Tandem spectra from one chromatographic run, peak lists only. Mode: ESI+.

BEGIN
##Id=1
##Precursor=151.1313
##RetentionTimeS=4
| mz | intensity (%) |
| :-: | :-: |
| 83.985 | 4 |
| 93.071 | 4 |
| 94.072 | 5 |
| 103.054 | 3 |
| 106.064 | 5 |
| 109.051 | 5 |
| 112.003 | 4 |
| 113.964 | 4 |
| 119.072 | 5 |
| 120.080 | 9 |
| 128.989 | 4 |
| 132.003 | 8 |
| 133.005 | 4 |
| 134.096 | 18 |
| 135.104 | 100 |
| 136.107 | 10 |
| 148.113 | 4 |
| 151.130 | 23 |
END

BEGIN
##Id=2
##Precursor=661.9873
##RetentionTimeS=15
| mz | intensity (%) |
| :-: | :-: |
| 222.033 | 7 |
| 309.951 | 7 |
| 319.377 | 7 |
| 330.947 | 7 |
| 340.919 | 7 |
| 356.193 | 7 |
| 394.966 | 7 |
| 404.439 | 8 |
| 412.823 | 6 |
| 447.927 | 8 |
| 456.544 | 8 |
| 479.835 | 7 |
| 515.607 | 9 |
| 565.431 | 10 |
| 613.947 | 7 |
| 622.046 | 7 |
| 659.987 | 100 |
| 661.981 | 13 |
END

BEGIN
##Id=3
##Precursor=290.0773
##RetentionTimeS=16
| mz | intensity (%) |
| :-: | :-: |
| 124.957 | 16 |
| 152.025 | 8 |
| 155.026 | 17 |
| 158.995 | 23 |
| 161.028 | 10 |
| 170.032 | 8 |
| 182.032 | 14 |
| 186.959 | 17 |
| 191.038 | 64 |
| 192.039 | 8 |
| 200.043 | 100 |
| 201.005 | 10 |
| 201.045 | 8 |
| 208.960 | 9 |
| 209.051 | 24 |
| 210.954 | 9 |
| 219.018 | 14 |
| 272.971 | 8 |
END

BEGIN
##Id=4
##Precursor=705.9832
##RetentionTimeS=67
| mz | intensity (%) |
| :-: | :-: |
| 212.140 | 12 |
| 214.926 | 11 |
| 364.930 | 10 |
| 485.922 | 10 |
| 530.783 | 10 |
| 538.011 | 13 |
| 538.398 | 9 |
| 547.977 | 13 |
| 582.009 | 18 |
| 588.388 | 14 |
| 622.017 | 20 |
| 644.010 | 100 |
| 644.472 | 12 |
| 645.020 | 23 |
| 662.164 | 11 |
| 670.826 | 10 |
| 690.003 | 9 |
| 705.975 | 12 |
END

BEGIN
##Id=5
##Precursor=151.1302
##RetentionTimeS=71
| mz | intensity (%) |
| :-: | :-: |
| 93.050 | 5 |
| 104.006 | 6 |
| 115.054 | 7 |
| 117.061 | 7 |
| 122.099 | 6 |
| 131.923 | 5 |
| 132.002 | 11 |
| 132.899 | 4 |
| 132.959 | 6 |
| 134.096 | 39 |
| 134.940 | 7 |
| 135.103 | 100 |
| 136.105 | 16 |
| 138.086 | 5 |
| 141.072 | 4 |
| 148.111 | 6 |
| 149.119 | 7 |
| 151.130 | 25 |
END

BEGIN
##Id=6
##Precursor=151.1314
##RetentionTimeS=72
| mz | intensity (%) |
| :-: | :-: |
| 107.079 | 5 |
| 110.975 | 5 |
| 115.052 | 4 |
| 116.990 | 6 |
| 117.055 | 5 |
| 119.066 | 4 |
| 119.986 | 5 |
| 120.078 | 5 |
| 122.057 | 5 |
| 132.002 | 6 |
| 133.101 | 4 |
| 134.096 | 28 |
| 135.103 | 100 |
| 136.107 | 12 |
| 136.938 | 4 |
| 148.112 | 6 |
| 149.116 | 6 |
| 151.129 | 23 |
END

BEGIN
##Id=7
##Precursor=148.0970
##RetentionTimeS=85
| mz | intensity (%) |
| :-: | :-: |
| 105.009 | 8 |
| 106.005 | 13 |
| 120.080 | 13 |
| 122.059 | 12 |
| 122.092 | 14 |
| 124.014 | 11 |
| 124.035 | 10 |
| 127.052 | 18 |
| 128.041 | 10 |
| 128.946 | 11 |
| 132.001 | 10 |
| 133.984 | 13 |
| 134.096 | 46 |
| 135.103 | 100 |
| 137.007 | 11 |
END

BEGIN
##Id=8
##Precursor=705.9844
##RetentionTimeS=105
| mz | intensity (%) |
| :-: | :-: |
| 274.085 | 8 |
| 289.166 | 7 |
| 409.027 | 6 |
| 411.014 | 6 |
| 412.937 | 7 |
| 507.271 | 9 |
| 589.814 | 8 |
| 615.645 | 6 |
| 622.017 | 7 |
| 623.010 | 8 |
| 623.253 | 9 |
| 623.472 | 10 |
| 644.010 | 100 |
| 645.003 | 12 |
| 645.050 | 13 |
| 646.017 | 11 |
| 658.983 | 10 |
| 705.978 | 29 |
END

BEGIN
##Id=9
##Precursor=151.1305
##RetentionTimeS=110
| mz | intensity (%) |
| :-: | :-: |
| 90.973 | 9 |
| 105.032 | 4 |
| 105.068 | 8 |
| 110.973 | 8 |
| 120.080 | 6 |
| 120.851 | 4 |
| 121.085 | 10 |
| 122.093 | 11 |
| 128.019 | 12 |
| 132.005 | 18 |
| 133.008 | 8 |
| 134.097 | 50 |
| 135.103 | 100 |
| 136.108 | 9 |
| 137.988 | 7 |
| 138.128 | 5 |
| 138.971 | 8 |
| 151.129 | 30 |
END

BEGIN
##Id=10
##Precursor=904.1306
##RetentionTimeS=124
| mz | intensity (%) |
| :-: | :-: |
| 281.114 | 17 |
| 283.104 | 46 |
| 284.115 | 10 |
| 462.050 | 9 |
| 496.082 | 10 |
| 524.420 | 12 |
| 530.990 | 12 |
| 536.973 | 8 |
| 548.979 | 12 |
| 604.961 | 8 |
| 622.034 | 13 |
| 644.010 | 100 |
| 645.010 | 35 |
| 683.026 | 9 |
| 689.115 | 13 |
| 749.987 | 8 |
| 785.158 | 8 |
| 794.880 | 8 |
END

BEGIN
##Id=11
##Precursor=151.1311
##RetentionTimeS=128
| mz | intensity (%) |
| :-: | :-: |
| 100.960 | 11 |
| 110.009 | 17 |
| 112.929 | 11 |
| 116.930 | 12 |
| 120.080 | 28 |
| 122.097 | 12 |
| 128.014 | 12 |
| 131.029 | 10 |
| 132.006 | 10 |
| 132.956 | 11 |
| 134.097 | 56 |
| 134.937 | 11 |
| 135.000 | 11 |
| 135.103 | 100 |
| 136.079 | 11 |
| 136.107 | 20 |
| 149.128 | 11 |
| 151.129 | 61 |
END

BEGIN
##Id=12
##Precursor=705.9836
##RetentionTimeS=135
| mz | intensity (%) |
| :-: | :-: |
| 284.807 | 12 |
| 375.225 | 12 |
| 383.973 | 13 |
| 449.769 | 11 |
| 477.957 | 11 |
| 480.969 | 14 |
| 488.923 | 13 |
| 541.011 | 11 |
| 574.825 | 11 |
| 578.917 | 12 |
| 582.024 | 15 |
| 602.024 | 18 |
| 643.816 | 14 |
| 644.011 | 100 |
| 645.010 | 29 |
| 648.774 | 12 |
| 659.177 | 11 |
| 705.977 | 19 |
END

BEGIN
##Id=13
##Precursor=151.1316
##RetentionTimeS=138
| mz | intensity (%) |
| :-: | :-: |
| 106.064 | 6 |
| 110.011 | 8 |
| 116.984 | 7 |
| 120.077 | 18 |
| 121.083 | 7 |
| 122.024 | 5 |
| 132.010 | 7 |
| 134.095 | 29 |
| 134.970 | 7 |
| 135.103 | 100 |
| 136.108 | 30 |
| 137.110 | 5 |
| 151.130 | 14 |
END

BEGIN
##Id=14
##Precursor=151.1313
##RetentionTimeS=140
| mz | intensity (%) |
| :-: | :-: |
| 88.997 | 6 |
| 91.059 | 9 |
| 106.066 | 6 |
| 108.078 | 12 |
| 110.003 | 11 |
| 120.079 | 14 |
| 121.081 | 9 |
| 129.000 | 9 |
| 131.999 | 7 |
| 134.096 | 45 |
| 135.007 | 10 |
| 135.103 | 100 |
| 135.176 | 6 |
| 136.108 | 9 |
| 151.128 | 23 |
END

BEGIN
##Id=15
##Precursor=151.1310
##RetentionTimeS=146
| mz | intensity (%) |
| :-: | :-: |
| 63.082 | 11 |
| 94.064 | 15 |
| 107.065 | 5 |
| 110.973 | 8 |
| 118.959 | 9 |
| 120.081 | 18 |
| 121.081 | 10 |
| 130.967 | 11 |
| 132.003 | 23 |
| 134.007 | 7 |
| 134.094 | 36 |
| 135.105 | 100 |
| 136.108 | 37 |
| 137.112 | 8 |
| 141.979 | 9 |
| 151.132 | 32 |
END

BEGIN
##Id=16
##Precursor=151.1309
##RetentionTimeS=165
| mz | intensity (%) |
| :-: | :-: |
| 91.053 | 10 |
| 97.990 | 6 |
| 110.976 | 9 |
| 120.080 | 24 |
| 129.027 | 12 |
| 132.004 | 10 |
| 133.000 | 10 |
| 134.096 | 43 |
| 135.103 | 100 |
| 136.106 | 29 |
| 151.129 | 30 |
END

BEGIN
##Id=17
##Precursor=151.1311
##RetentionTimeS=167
| mz | intensity (%) |
| :-: | :-: |
| 106.066 | 5 |
| 108.086 | 7 |
| 108.988 | 7 |
| 110.005 | 6 |
| 116.930 | 6 |
| 120.081 | 12 |
| 122.090 | 5 |
| 123.093 | 5 |
| 128.021 | 6 |
| 128.987 | 6 |
| 129.041 | 7 |
| 132.006 | 13 |
| 134.096 | 36 |
| 134.935 | 5 |
| 135.103 | 100 |
| 136.108 | 22 |
| 148.112 | 6 |
| 151.130 | 17 |
END

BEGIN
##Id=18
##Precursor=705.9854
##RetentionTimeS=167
| mz | intensity (%) |
| :-: | :-: |
| 110.977 | 14 |
| 348.932 | 10 |
| 353.898 | 11 |
| 397.950 | 10 |
| 456.922 | 9 |
| 486.870 | 13 |
| 499.987 | 12 |
| 518.013 | 10 |
| 535.084 | 9 |
| 575.790 | 9 |
| 582.020 | 10 |
| 597.164 | 10 |
| 597.500 | 10 |
| 603.684 | 13 |
| 610.854 | 12 |
| 616.119 | 12 |
| 644.006 | 100 |
| 674.652 | 14 |
END

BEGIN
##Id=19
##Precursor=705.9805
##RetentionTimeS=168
| mz | intensity (%) |
| :-: | :-: |
| 203.996 | 13 |
| 290.875 | 15 |
| 309.944 | 11 |
| 326.969 | 9 |
| 442.309 | 10 |
| 446.996 | 10 |
| 462.872 | 11 |
| 526.007 | 14 |
| 527.464 | 13 |
| 569.974 | 11 |
| 582.005 | 13 |
| 602.016 | 12 |
| 604.017 | 14 |
| 622.046 | 20 |
| 644.013 | 100 |
| 645.012 | 24 |
| 685.186 | 13 |
| 705.971 | 18 |
END

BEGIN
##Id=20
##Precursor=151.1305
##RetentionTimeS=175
| mz | intensity (%) |
| :-: | :-: |
| 91.049 | 5 |
| 106.064 | 5 |
| 109.098 | 7 |
| 110.008 | 6 |
| 110.973 | 5 |
| 117.055 | 5 |
| 120.083 | 6 |
| 121.024 | 6 |
| 121.090 | 6 |
| 121.974 | 5 |
| 132.004 | 13 |
| 134.096 | 38 |
| 134.940 | 4 |
| 135.103 | 100 |
| 136.107 | 16 |
| 146.988 | 4 |
| 149.125 | 5 |
| 151.129 | 15 |
END

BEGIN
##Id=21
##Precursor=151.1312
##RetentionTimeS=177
| mz | intensity (%) |
| :-: | :-: |
| 106.070 | 4 |
| 110.008 | 5 |
| 120.081 | 14 |
| 121.083 | 4 |
| 132.003 | 9 |
| 134.095 | 18 |
| 135.103 | 100 |
| 135.924 | 3 |
| 136.109 | 10 |
| 144.095 | 3 |
| 146.032 | 4 |
| 149.119 | 5 |
| 151.129 | 8 |
END

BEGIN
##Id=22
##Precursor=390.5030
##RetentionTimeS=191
| mz | intensity (%) |
| :-: | :-: |
| 149.018 | 70 |
| 164.956 | 68 |
| 202.897 | 60 |
| 251.074 | 68 |
| 270.970 | 90 |
| 272.943 | 81 |
| 331.109 | 87 |
| 334.089 | 65 |
| 339.000 | 67 |
| 339.999 | 70 |
| 355.941 | 75 |
| 356.963 | 100 |
| 357.001 | 89 |
| 358.004 | 86 |
| 360.006 | 80 |
| 369.006 | 64 |
| 371.230 | 61 |
| 376.989 | 74 |
END

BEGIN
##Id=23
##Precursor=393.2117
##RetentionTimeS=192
| mz | intensity (%) |
| :-: | :-: |
| 149.020 | 14 |
| 184.913 | 9 |
| 211.019 | 9 |
| 265.076 | 8 |
| 267.108 | 8 |
| 269.312 | 9 |
| 289.942 | 9 |
| 338.956 | 13 |
| 338.982 | 8 |
| 339.005 | 8 |
| 339.172 | 9 |
| 349.008 | 9 |
| 357.663 | 10 |
| 360.014 | 11 |
| 369.002 | 8 |
| 371.027 | 10 |
| 373.069 | 9 |
| 393.208 | 100 |
END

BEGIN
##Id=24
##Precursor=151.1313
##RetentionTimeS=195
| mz | intensity (%) |
| :-: | :-: |
| 90.977 | 5 |
| 98.982 | 6 |
| 106.068 | 4 |
| 106.991 | 5 |
| 107.085 | 4 |
| 110.005 | 10 |
| 115.056 | 7 |
| 120.081 | 12 |
| 122.095 | 6 |
| 128.021 | 6 |
| 132.005 | 11 |
| 134.096 | 24 |
| 134.847 | 4 |
| 135.103 | 100 |
| 136.105 | 13 |
| 137.117 | 4 |
| 149.114 | 4 |
| 151.132 | 23 |
END

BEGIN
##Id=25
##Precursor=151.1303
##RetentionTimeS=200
| mz | intensity (%) |
| :-: | :-: |
| 91.055 | 8 |
| 93.068 | 7 |
| 104.059 | 7 |
| 105.036 | 6 |
| 105.050 | 5 |
| 120.080 | 22 |
| 122.019 | 6 |
| 132.004 | 18 |
| 133.009 | 7 |
| 134.096 | 53 |
| 134.935 | 6 |
| 135.103 | 100 |
| 136.107 | 15 |
| 136.935 | 7 |
| 137.028 | 5 |
| 137.059 | 7 |
| 151.130 | 23 |
END

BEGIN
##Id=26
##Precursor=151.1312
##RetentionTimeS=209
| mz | intensity (%) |
| :-: | :-: |
| 70.945 | 6 |
| 100.990 | 5 |
| 110.973 | 5 |
| 119.072 | 7 |
| 120.080 | 17 |
| 128.987 | 8 |
| 131.999 | 6 |
| 134.046 | 11 |
| 134.096 | 46 |
| 134.937 | 6 |
| 135.103 | 100 |
| 135.984 | 3 |
| 136.003 | 5 |
| 136.106 | 13 |
| 137.119 | 7 |
| 148.114 | 7 |
| 149.116 | 5 |
| 151.129 | 22 |
END

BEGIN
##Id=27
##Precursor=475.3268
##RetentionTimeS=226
| mz | intensity (%) |
| :-: | :-: |
| 188.916 | 9 |
| 232.925 | 10 |
| 250.948 | 9 |
| 256.977 | 8 |
| 285.090 | 9 |
| 301.081 | 11 |
| 319.096 | 11 |
| 328.064 | 14 |
| 362.069 | 7 |
| 373.100 | 9 |
| 374.377 | 10 |
| 396.894 | 9 |
| 400.455 | 9 |
| 403.919 | 9 |
| 412.957 | 9 |
| 436.020 | 9 |
| 458.319 | 18 |
| 475.324 | 100 |
END

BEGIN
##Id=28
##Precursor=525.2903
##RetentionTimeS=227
| mz | intensity (%) |
| :-: | :-: |
| 107.964 | 7 |
| 162.920 | 8 |
| 212.912 | 7 |
| 225.977 | 8 |
| 256.722 | 9 |
| 323.935 | 8 |
| 327.229 | 7 |
| 344.929 | 10 |
| 345.820 | 9 |
| 356.219 | 7 |
| 364.938 | 10 |
| 373.838 | 8 |
| 386.974 | 10 |
| 408.955 | 7 |
| 424.104 | 7 |
| 448.791 | 8 |
| 507.253 | 8 |
| 525.286 | 100 |
END

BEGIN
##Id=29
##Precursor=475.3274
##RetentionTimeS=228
| mz | intensity (%) |
| :-: | :-: |
| 154.905 | 8 |
| 201.031 | 8 |
| 255.053 | 13 |
| 270.921 | 9 |
| 327.956 | 8 |
| 338.275 | 8 |
| 357.076 | 12 |
| 357.995 | 9 |
| 363.908 | 9 |
| 385.050 | 9 |
| 391.020 | 8 |
| 399.897 | 9 |
| 409.671 | 8 |
| 429.981 | 11 |
| 432.867 | 9 |
| 459.914 | 8 |
| 472.556 | 10 |
| 475.325 | 100 |
END

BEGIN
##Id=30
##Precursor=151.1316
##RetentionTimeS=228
| mz | intensity (%) |
| :-: | :-: |
| 93.075 | 6 |
| 107.087 | 5 |
| 110.005 | 6 |
| 111.980 | 6 |
| 118.058 | 7 |
| 119.070 | 5 |
| 120.078 | 9 |
| 128.068 | 4 |
| 132.004 | 11 |
| 133.087 | 7 |
| 134.035 | 7 |
| 134.094 | 35 |
| 134.141 | 7 |
| 135.104 | 100 |
| 136.106 | 15 |
| 136.840 | 5 |
| 146.978 | 6 |
| 151.131 | 24 |
END

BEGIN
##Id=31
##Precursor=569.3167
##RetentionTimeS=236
| mz | intensity (%) |
| :-: | :-: |
| 239.924 | 8 |
| 260.929 | 9 |
| 280.981 | 9 |
| 296.938 | 8 |
| 344.109 | 8 |
| 359.005 | 10 |
| 379.168 | 9 |
| 388.906 | 8 |
| 408.239 | 11 |
| 410.909 | 9 |
| 415.067 | 9 |
| 425.861 | 10 |
| 431.878 | 10 |
| 484.905 | 8 |
| 505.073 | 11 |
| 521.053 | 8 |
| 527.197 | 11 |
| 569.316 | 100 |
END

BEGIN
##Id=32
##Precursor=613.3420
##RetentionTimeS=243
| mz | intensity (%) |
| :-: | :-: |
| 276.959 | 12 |
| 311.137 | 13 |
| 350.924 | 11 |
| 354.925 | 13 |
| 357.667 | 12 |
| 372.685 | 12 |
| 395.860 | 11 |
| 439.960 | 13 |
| 445.118 | 12 |
| 480.794 | 14 |
| 487.178 | 11 |
| 516.127 | 13 |
| 517.375 | 13 |
| 532.004 | 15 |
| 533.575 | 19 |
| 540.012 | 12 |
| 610.402 | 14 |
| 613.338 | 100 |
END

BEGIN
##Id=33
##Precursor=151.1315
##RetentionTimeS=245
| mz | intensity (%) |
| :-: | :-: |
| 95.071 | 5 |
| 102.049 | 7 |
| 110.005 | 6 |
| 110.971 | 6 |
| 119.075 | 5 |
| 120.080 | 16 |
| 122.097 | 5 |
| 132.003 | 4 |
| 133.090 | 4 |
| 134.097 | 47 |
| 135.104 | 100 |
| 136.105 | 14 |
| 137.024 | 4 |
| 137.873 | 6 |
| 151.131 | 15 |
END

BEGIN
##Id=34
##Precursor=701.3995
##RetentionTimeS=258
| mz | intensity (%) |
| :-: | :-: |
| 193.099 | 10 |
| 235.139 | 12 |
| 257.973 | 10 |
| 274.972 | 13 |
| 276.999 | 14 |
| 384.964 | 9 |
| 414.957 | 12 |
| 418.972 | 14 |
| 481.109 | 12 |
| 491.435 | 12 |
| 537.379 | 12 |
| 577.477 | 10 |
| 592.568 | 11 |
| 600.028 | 12 |
| 644.010 | 100 |
| 645.008 | 13 |
| 699.325 | 9 |
| 701.394 | 54 |
END

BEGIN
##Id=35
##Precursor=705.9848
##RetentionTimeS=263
| mz | intensity (%) |
| :-: | :-: |
| 250.907 | 12 |
| 282.023 | 8 |
| 320.980 | 10 |
| 373.127 | 12 |
| 440.950 | 12 |
| 443.993 | 9 |
| 547.283 | 10 |
| 550.393 | 10 |
| 553.596 | 15 |
| 568.146 | 9 |
| 600.939 | 11 |
| 602.025 | 14 |
| 616.841 | 11 |
| 644.008 | 100 |
| 645.007 | 14 |
| 666.068 | 10 |
| 670.997 | 9 |
| 705.984 | 10 |
END

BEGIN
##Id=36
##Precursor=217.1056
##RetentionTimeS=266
| mz | intensity (%) |
| :-: | :-: |
| 92.903 | 31 |
| 128.984 | 49 |
| 132.084 | 34 |
| 144.002 | 49 |
| 147.005 | 58 |
| 152.005 | 50 |
| 152.954 | 37 |
| 154.991 | 22 |
| 169.164 | 28 |
| 172.967 | 49 |
| 177.122 | 44 |
| 186.995 | 53 |
| 188.104 | 37 |
| 193.000 | 31 |
| 194.135 | 50 |
| 200.193 | 42 |
| 204.932 | 23 |
| 217.103 | 100 |
END

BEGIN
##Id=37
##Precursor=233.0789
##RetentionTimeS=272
| mz | intensity (%) |
| :-: | :-: |
| 128.021 | 8 |
| 142.972 | 7 |
| 143.992 | 8 |
| 144.956 | 9 |
| 170.957 | 15 |
| 172.954 | 8 |
| 173.103 | 9 |
| 175.937 | 8 |
| 185.133 | 7 |
| 186.990 | 12 |
| 193.990 | 7 |
| 198.135 | 9 |
| 204.875 | 8 |
| 208.989 | 6 |
| 209.986 | 6 |
| 210.942 | 10 |
| 228.954 | 7 |
| 233.079 | 100 |
END

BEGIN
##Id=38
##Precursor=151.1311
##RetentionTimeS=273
| mz | intensity (%) |
| :-: | :-: |
| 91.051 | 6 |
| 103.056 | 5 |
| 106.035 | 5 |
| 107.067 | 5 |
| 116.926 | 6 |
| 117.070 | 5 |
| 119.072 | 5 |
| 120.081 | 12 |
| 121.083 | 5 |
| 128.017 | 6 |
| 131.052 | 7 |
| 134.095 | 42 |
| 134.903 | 5 |
| 135.104 | 100 |
| 136.105 | 17 |
| 138.105 | 5 |
| 149.116 | 6 |
| 151.130 | 20 |
END

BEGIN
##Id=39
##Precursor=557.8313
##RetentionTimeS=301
| mz | intensity (%) |
| :-: | :-: |
| 113.968 | 22 |
| 167.998 | 38 |
| 170.994 | 26 |
| 223.922 | 20 |
| 241.929 | 38 |
| 243.925 | 24 |
| 300.884 | 24 |
| 320.855 | 23 |
| 387.893 | 48 |
| 388.895 | 67 |
| 389.900 | 25 |
| 390.895 | 100 |
| 392.901 | 41 |
| 406.913 | 50 |
| 408.910 | 38 |
| 444.052 | 23 |
| 466.992 | 23 |
| 549.311 | 20 |
END

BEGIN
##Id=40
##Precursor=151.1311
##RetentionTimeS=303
| mz | intensity (%) |
| :-: | :-: |
| 91.053 | 4 |
| 93.056 | 3 |
| 108.056 | 3 |
| 115.055 | 3 |
| 120.080 | 10 |
| 121.084 | 3 |
| 134.095 | 40 |
| 135.103 | 100 |
| 136.106 | 19 |
| 142.036 | 3 |
| 151.129 | 18 |
END

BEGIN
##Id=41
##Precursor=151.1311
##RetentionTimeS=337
| mz | intensity (%) |
| :-: | :-: |
| 110.009 | 3 |
| 111.969 | 3 |
| 118.062 | 3 |
| 119.070 | 3 |
| 120.080 | 13 |
| 121.081 | 6 |
| 132.080 | 4 |
| 133.090 | 4 |
| 134.097 | 49 |
| 135.104 | 100 |
| 136.106 | 21 |
| 147.101 | 4 |
| 148.131 | 4 |
| 151.130 | 24 |
END

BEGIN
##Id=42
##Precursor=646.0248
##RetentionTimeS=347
| mz | intensity (%) |
| :-: | :-: |
| 121.976 | 6 |
| 135.000 | 5 |
| 147.039 | 5 |
| 218.106 | 7 |
| 305.225 | 4 |
| 329.959 | 5 |
| 365.132 | 6 |
| 374.948 | 5 |
| 376.109 | 5 |
| 381.368 | 8 |
| 392.936 | 4 |
| 403.920 | 7 |
| 464.085 | 5 |
| 485.453 | 7 |
| 571.781 | 4 |
| 635.356 | 4 |
| 643.771 | 4 |
| 644.009 | 100 |
END

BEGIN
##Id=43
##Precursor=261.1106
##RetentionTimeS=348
| mz | intensity (%) |
| :-: | :-: |
| 97.987 | 8 |
| 101.948 | 8 |
| 128.001 | 10 |
| 130.065 | 8 |
| 156.938 | 7 |
| 158.059 | 8 |
| 158.931 | 8 |
| 165.073 | 7 |
| 168.053 | 6 |
| 191.965 | 9 |
| 199.133 | 8 |
| 203.104 | 6 |
| 211.141 | 9 |
| 213.008 | 6 |
| 222.944 | 6 |
| 236.943 | 7 |
| 248.975 | 7 |
| 261.111 | 100 |
END

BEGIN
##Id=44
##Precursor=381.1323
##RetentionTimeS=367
| mz | intensity (%) |
| :-: | :-: |
| 158.921 | 14 |
| 164.024 | 13 |
| 202.963 | 13 |
| 218.980 | 17 |
| 220.131 | 16 |
| 232.941 | 14 |
| 269.172 | 13 |
| 272.046 | 14 |
| 284.959 | 20 |
| 313.201 | 15 |
| 328.959 | 14 |
| 337.977 | 14 |
| 341.019 | 15 |
| 342.331 | 15 |
| 349.115 | 13 |
| 361.021 | 14 |
| 365.265 | 12 |
| 381.131 | 100 |
END

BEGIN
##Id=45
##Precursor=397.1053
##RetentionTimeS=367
| mz | intensity (%) |
| :-: | :-: |
| 129.972 | 18 |
| 177.984 | 13 |
| 196.941 | 15 |
| 200.901 | 11 |
| 220.054 | 11 |
| 247.940 | 13 |
| 266.839 | 11 |
| 274.939 | 17 |
| 278.987 | 11 |
| 285.890 | 10 |
| 291.986 | 10 |
| 319.911 | 13 |
| 332.107 | 15 |
| 337.260 | 12 |
| 343.019 | 15 |
| 352.690 | 12 |
| 371.848 | 12 |
| 397.103 | 100 |
END

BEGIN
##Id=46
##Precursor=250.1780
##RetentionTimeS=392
| mz | intensity (%) |
| :-: | :-: |
| 101.000 | 9 |
| 105.030 | 10 |
| 128.948 | 15 |
| 138.948 | 12 |
| 156.972 | 9 |
| 162.108 | 9 |
| 170.009 | 11 |
| 171.127 | 10 |
| 175.107 | 9 |
| 176.017 | 10 |
| 192.994 | 10 |
| 207.966 | 12 |
| 209.056 | 8 |
| 213.999 | 12 |
| 217.061 | 10 |
| 234.148 | 10 |
| 246.982 | 8 |
| 250.178 | 100 |
END

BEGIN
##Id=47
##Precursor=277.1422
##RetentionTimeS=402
| mz | intensity (%) |
| :-: | :-: |
| 142.021 | 10 |
| 147.042 | 13 |
| 147.962 | 13 |
| 157.964 | 15 |
| 170.994 | 12 |
| 173.053 | 12 |
| 177.008 | 10 |
| 182.970 | 15 |
| 201.046 | 33 |
| 212.950 | 10 |
| 219.016 | 10 |
| 219.057 | 12 |
| 219.116 | 14 |
| 233.080 | 15 |
| 235.863 | 10 |
| 243.970 | 11 |
| 256.967 | 10 |
| 277.140 | 100 |
END

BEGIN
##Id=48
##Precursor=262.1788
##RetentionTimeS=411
| mz | intensity (%) |
| :-: | :-: |
| 100.990 | 10 |
| 102.984 | 10 |
| 125.942 | 14 |
| 130.954 | 15 |
| 145.952 | 12 |
| 174.902 | 9 |
| 184.941 | 9 |
| 187.897 | 11 |
| 198.020 | 11 |
| 198.954 | 11 |
| 214.069 | 10 |
| 218.119 | 9 |
| 221.047 | 11 |
| 227.112 | 14 |
| 235.942 | 10 |
| 236.955 | 12 |
| 260.126 | 10 |
| 262.177 | 100 |
END

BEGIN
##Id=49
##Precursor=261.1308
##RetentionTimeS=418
| mz | intensity (%) |
| :-: | :-: |
| 107.083 | 10 |
| 112.991 | 12 |
| 120.058 | 16 |
| 140.914 | 14 |
| 175.002 | 10 |
| 176.963 | 14 |
| 198.956 | 10 |
| 211.031 | 10 |
| 214.919 | 13 |
| 215.022 | 11 |
| 217.143 | 10 |
| 221.061 | 10 |
| 230.895 | 10 |
| 235.044 | 14 |
| 235.991 | 17 |
| 242.111 | 10 |
| 259.279 | 14 |
| 261.128 | 100 |
END

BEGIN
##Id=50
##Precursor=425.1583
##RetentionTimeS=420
| mz | intensity (%) |
| :-: | :-: |
| 193.033 | 13 |
| 194.951 | 12 |
| 200.977 | 20 |
| 201.104 | 14 |
| 212.920 | 11 |
| 222.864 | 11 |
| 244.091 | 11 |
| 249.006 | 12 |
| 258.946 | 12 |
| 295.195 | 15 |
| 302.886 | 11 |
| 331.208 | 11 |
| 341.225 | 14 |
| 349.204 | 11 |
| 357.069 | 18 |
| 380.238 | 14 |
| 407.331 | 11 |
| 425.157 | 100 |
END

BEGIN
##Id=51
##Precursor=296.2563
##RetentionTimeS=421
| mz | intensity (%) |
| :-: | :-: |
| 164.080 | 6 |
| 164.152 | 7 |
| 181.008 | 8 |
| 199.985 | 6 |
| 205.195 | 5 |
| 214.919 | 12 |
| 231.013 | 9 |
| 232.928 | 6 |
| 239.237 | 5 |
| 241.196 | 7 |
| 247.082 | 7 |
| 248.093 | 6 |
| 248.241 | 5 |
| 258.009 | 8 |
| 266.247 | 5 |
| 266.949 | 7 |
| 274.046 | 6 |
| 296.254 | 100 |
END

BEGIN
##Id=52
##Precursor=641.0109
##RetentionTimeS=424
| mz | intensity (%) |
| :-: | :-: |
| 238.059 | 68 |
| 296.253 | 71 |
| 338.275 | 75 |
| 349.867 | 77 |
| 365.138 | 100 |
| 368.177 | 75 |
| 399.922 | 71 |
| 418.163 | 72 |
| 434.986 | 81 |
| 435.978 | 65 |
| 440.958 | 64 |
| 447.906 | 65 |
| 496.908 | 71 |
| 517.023 | 100 |
| 533.461 | 71 |
| 539.301 | 68 |
| 558.783 | 65 |
| 592.074 | 93 |
END

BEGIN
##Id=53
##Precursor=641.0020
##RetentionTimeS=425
| mz | intensity (%) |
| :-: | :-: |
| 230.946 | 47 |
| 278.169 | 38 |
| 296.257 | 37 |
| 309.892 | 52 |
| 322.654 | 56 |
| 333.206 | 41 |
| 409.664 | 47 |
| 420.420 | 48 |
| 460.256 | 51 |
| 461.029 | 38 |
| 476.997 | 42 |
| 481.956 | 38 |
| 486.015 | 42 |
| 489.544 | 43 |
| 567.876 | 40 |
| 577.903 | 43 |
| 594.095 | 50 |
| 641.001 | 100 |
END

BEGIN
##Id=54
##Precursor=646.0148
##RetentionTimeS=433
| mz | intensity (%) |
| :-: | :-: |
| 144.076 | 7 |
| 276.152 | 6 |
| 285.009 | 5 |
| 313.835 | 6 |
| 315.000 | 6 |
| 350.973 | 6 |
| 404.112 | 6 |
| 409.162 | 14 |
| 410.168 | 5 |
| 439.226 | 7 |
| 478.572 | 5 |
| 500.148 | 6 |
| 568.066 | 8 |
| 568.773 | 5 |
| 585.016 | 7 |
| 595.576 | 6 |
| 644.010 | 100 |
| 646.016 | 9 |
END

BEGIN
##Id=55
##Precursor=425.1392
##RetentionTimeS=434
| mz | intensity (%) |
| :-: | :-: |
| 131.972 | 7 |
| 166.915 | 10 |
| 189.938 | 10 |
| 204.087 | 7 |
| 211.089 | 11 |
| 222.876 | 7 |
| 232.932 | 8 |
| 237.995 | 10 |
| 248.963 | 9 |
| 262.023 | 8 |
| 291.045 | 10 |
| 297.899 | 9 |
| 343.785 | 8 |
| 350.928 | 10 |
| 370.204 | 8 |
| 399.747 | 10 |
| 418.201 | 8 |
| 425.135 | 100 |
END

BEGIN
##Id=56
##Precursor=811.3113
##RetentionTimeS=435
| mz | intensity (%) |
| :-: | :-: |
| 184.070 | 8 |
| 251.024 | 5 |
| 409.162 | 12 |
| 410.166 | 6 |
| 412.929 | 5 |
| 425.135 | 100 |
| 426.137 | 23 |
| 427.138 | 19 |
| 428.130 | 5 |
| 428.712 | 6 |
| 447.801 | 4 |
| 535.725 | 7 |
| 596.849 | 6 |
| 602.927 | 4 |
| 666.084 | 4 |
| 677.831 | 5 |
| 753.038 | 6 |
| 789.124 | 5 |
END

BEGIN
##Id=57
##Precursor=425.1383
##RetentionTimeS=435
| mz | intensity (%) |
| :-: | :-: |
| 130.959 | 10 |
| 139.112 | 10 |
| 176.958 | 8 |
| 192.923 | 10 |
| 281.919 | 12 |
| 294.043 | 13 |
| 295.174 | 9 |
| 313.222 | 10 |
| 347.407 | 11 |
| 360.912 | 10 |
| 376.962 | 10 |
| 377.012 | 9 |
| 383.747 | 11 |
| 407.311 | 10 |
| 423.167 | 14 |
| 423.220 | 12 |
| 423.358 | 9 |
| 425.138 | 100 |
END

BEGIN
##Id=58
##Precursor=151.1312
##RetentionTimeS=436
| mz | intensity (%) |
| :-: | :-: |
| 91.051 | 3 |
| 95.075 | 3 |
| 106.064 | 4 |
| 108.082 | 4 |
| 110.007 | 3 |
| 110.973 | 3 |
| 119.072 | 5 |
| 120.079 | 17 |
| 121.085 | 4 |
| 125.075 | 4 |
| 132.004 | 6 |
| 134.096 | 40 |
| 135.104 | 100 |
| 136.107 | 19 |
| 136.957 | 3 |
| 137.050 | 3 |
| 137.110 | 4 |
| 151.130 | 17 |
END

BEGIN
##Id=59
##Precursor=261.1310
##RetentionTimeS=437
| mz | intensity (%) |
| :-: | :-: |
| 90.981 | 8 |
| 119.044 | 12 |
| 135.991 | 8 |
| 145.107 | 15 |
| 147.126 | 9 |
| 151.109 | 9 |
| 159.969 | 12 |
| 164.935 | 9 |
| 164.999 | 11 |
| 183.960 | 13 |
| 199.985 | 10 |
| 200.075 | 11 |
| 215.057 | 9 |
| 216.970 | 8 |
| 219.077 | 8 |
| 243.113 | 11 |
| 255.079 | 8 |
| 261.129 | 100 |
END

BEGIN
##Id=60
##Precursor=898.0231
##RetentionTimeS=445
| mz | intensity (%) |
| :-: | :-: |
| 276.986 | 100 |
| 277.991 | 25 |
| 278.987 | 30 |
| 281.145 | 11 |
| 470.016 | 10 |
| 549.218 | 11 |
| 580.893 | 9 |
| 598.844 | 14 |
| 634.869 | 11 |
| 640.967 | 14 |
| 644.005 | 33 |
| 646.040 | 11 |
| 721.845 | 10 |
| 724.789 | 10 |
| 758.274 | 11 |
| 814.846 | 9 |
| 819.220 | 11 |
| 870.966 | 11 |
END

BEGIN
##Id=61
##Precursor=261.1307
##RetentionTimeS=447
| mz | intensity (%) |
| :-: | :-: |
| 120.080 | 13 |
| 128.982 | 10 |
| 130.995 | 12 |
| 179.037 | 15 |
| 183.984 | 13 |
| 184.065 | 12 |
| 193.017 | 11 |
| 194.932 | 11 |
| 203.136 | 15 |
| 209.027 | 10 |
| 209.156 | 16 |
| 213.967 | 10 |
| 228.232 | 13 |
| 239.887 | 11 |
| 240.948 | 11 |
| 242.195 | 10 |
| 244.913 | 10 |
| 261.129 | 100 |
END

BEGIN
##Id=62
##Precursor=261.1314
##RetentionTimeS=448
| mz | intensity (%) |
| :-: | :-: |
| 101.950 | 10 |
| 128.962 | 9 |
| 168.097 | 14 |
| 170.956 | 9 |
| 174.084 | 10 |
| 174.988 | 9 |
| 179.973 | 9 |
| 189.965 | 11 |
| 223.977 | 9 |
| 235.731 | 15 |
| 235.945 | 11 |
| 238.032 | 10 |
| 238.941 | 10 |
| 238.978 | 16 |
| 246.095 | 12 |
| 252.938 | 9 |
| 259.160 | 8 |
| 261.129 | 100 |
END

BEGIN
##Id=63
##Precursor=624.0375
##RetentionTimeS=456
| mz | intensity (%) |
| :-: | :-: |
| 331.954 | 5 |
| 351.962 | 3 |
| 393.970 | 5 |
| 413.974 | 3 |
| 455.985 | 5 |
| 475.992 | 4 |
| 477.986 | 5 |
| 540.007 | 11 |
| 558.019 | 5 |
| 622.029 | 100 |
| 624.030 | 5 |
END

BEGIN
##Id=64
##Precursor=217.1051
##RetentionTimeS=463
| mz | intensity (%) |
| :-: | :-: |
| 112.966 | 10 |
| 116.930 | 9 |
| 118.071 | 8 |
| 124.986 | 10 |
| 128.985 | 8 |
| 133.016 | 5 |
| 135.002 | 12 |
| 136.942 | 12 |
| 140.989 | 12 |
| 152.957 | 13 |
| 174.991 | 12 |
| 175.112 | 12 |
| 176.950 | 9 |
| 187.927 | 9 |
| 192.994 | 10 |
| 200.202 | 9 |
| 200.853 | 10 |
| 217.103 | 100 |
END

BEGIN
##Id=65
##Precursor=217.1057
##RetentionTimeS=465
| mz | intensity (%) |
| :-: | :-: |
| 112.934 | 4 |
| 120.912 | 8 |
| 131.002 | 7 |
| 133.065 | 8 |
| 134.102 | 4 |
| 146.109 | 7 |
| 147.000 | 9 |
| 151.004 | 6 |
| 151.109 | 8 |
| 174.990 | 7 |
| 178.045 | 10 |
| 208.073 | 8 |
| 215.091 | 5 |
| 217.104 | 100 |
END

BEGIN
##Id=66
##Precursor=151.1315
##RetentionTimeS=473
| mz | intensity (%) |
| :-: | :-: |
| 120.081 | 11 |
| 134.096 | 38 |
| 135.104 | 100 |
| 136.106 | 18 |
| 137.111 | 5 |
| 151.131 | 22 |
END

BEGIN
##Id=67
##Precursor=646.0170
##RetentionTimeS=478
| mz | intensity (%) |
| :-: | :-: |
| 184.892 | 4 |
| 226.946 | 5 |
| 306.974 | 5 |
| 363.161 | 6 |
| 373.874 | 6 |
| 414.095 | 7 |
| 424.052 | 6 |
| 445.064 | 5 |
| 482.944 | 5 |
| 485.563 | 4 |
| 514.867 | 5 |
| 540.429 | 7 |
| 585.040 | 4 |
| 587.333 | 4 |
| 626.164 | 5 |
| 643.771 | 5 |
| 644.008 | 100 |
| 646.017 | 14 |
END

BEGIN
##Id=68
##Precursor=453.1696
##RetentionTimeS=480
| mz | intensity (%) |
| :-: | :-: |
| 115.055 | 5 |
| 163.116 | 7 |
| 183.048 | 6 |
| 214.130 | 6 |
| 243.150 | 6 |
| 268.265 | 6 |
| 280.022 | 6 |
| 281.035 | 6 |
| 297.185 | 6 |
| 307.975 | 8 |
| 316.914 | 7 |
| 338.858 | 6 |
| 356.314 | 6 |
| 362.411 | 6 |
| 368.980 | 7 |
| 412.048 | 5 |
| 450.281 | 6 |
| 453.167 | 100 |
END

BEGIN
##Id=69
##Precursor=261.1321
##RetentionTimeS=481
| mz | intensity (%) |
| :-: | :-: |
| 133.065 | 8 |
| 137.064 | 9 |
| 139.886 | 8 |
| 159.087 | 8 |
| 177.899 | 9 |
| 179.000 | 8 |
| 203.142 | 13 |
| 204.150 | 10 |
| 210.116 | 8 |
| 222.180 | 8 |
| 228.106 | 8 |
| 229.036 | 8 |
| 237.909 | 8 |
| 242.077 | 9 |
| 250.139 | 8 |
| 255.948 | 10 |
| 259.158 | 8 |
| 261.131 | 100 |
END

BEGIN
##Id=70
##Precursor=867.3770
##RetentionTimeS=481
| mz | intensity (%) |
| :-: | :-: |
| 437.199 | 5 |
| 452.336 | 3 |
| 453.166 | 100 |
| 454.169 | 45 |
| 455.167 | 15 |
| 456.160 | 5 |
| 657.876 | 3 |
END

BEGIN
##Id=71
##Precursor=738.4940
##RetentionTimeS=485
| mz | intensity (%) |
| :-: | :-: |
| 126.945 | 7 |
| 268.147 | 5 |
| 332.190 | 5 |
| 363.036 | 6 |
| 394.713 | 7 |
| 406.845 | 5 |
| 409.044 | 5 |
| 421.989 | 6 |
| 437.191 | 100 |
| 438.196 | 38 |
| 439.200 | 7 |
| 440.215 | 6 |
| 490.293 | 11 |
| 536.960 | 5 |
| 597.646 | 8 |
| 607.397 | 9 |
| 631.879 | 6 |
| 644.017 | 12 |
END

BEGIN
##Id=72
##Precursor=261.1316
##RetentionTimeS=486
| mz | intensity (%) |
| :-: | :-: |
| 134.947 | 8 |
| 135.962 | 10 |
| 144.947 | 9 |
| 162.973 | 8 |
| 186.052 | 8 |
| 195.085 | 9 |
| 207.978 | 7 |
| 209.972 | 7 |
| 214.113 | 10 |
| 219.888 | 8 |
| 220.009 | 11 |
| 227.983 | 9 |
| 233.038 | 8 |
| 234.959 | 8 |
| 236.934 | 9 |
| 259.165 | 16 |
| 259.279 | 16 |
| 261.129 | 100 |
END

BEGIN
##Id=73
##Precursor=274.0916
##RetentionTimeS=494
| mz | intensity (%) |
| :-: | :-: |
| 96.079 | 29 |
| 111.009 | 10 |
| 138.126 | 11 |
| 139.135 | 100 |
| 139.158 | 12 |
| 140.141 | 92 |
| 160.107 | 20 |
| 172.117 | 20 |
| 193.997 | 11 |
| 211.023 | 10 |
| 214.917 | 13 |
| 217.155 | 11 |
| 234.075 | 11 |
| 243.068 | 14 |
| 244.087 | 11 |
| 248.972 | 12 |
| 272.145 | 12 |
| 274.089 | 77 |
END

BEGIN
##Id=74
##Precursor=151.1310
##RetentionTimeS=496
| mz | intensity (%) |
| :-: | :-: |
| 120.081 | 11 |
| 134.096 | 35 |
| 135.104 | 100 |
| 136.107 | 14 |
| 149.118 | 3 |
| 151.130 | 13 |
END

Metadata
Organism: Streptococcus mitis
Mass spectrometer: maXis
Preparation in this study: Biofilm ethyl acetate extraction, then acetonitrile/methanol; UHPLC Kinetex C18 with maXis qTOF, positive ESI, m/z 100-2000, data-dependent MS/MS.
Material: biofilm extract
Title: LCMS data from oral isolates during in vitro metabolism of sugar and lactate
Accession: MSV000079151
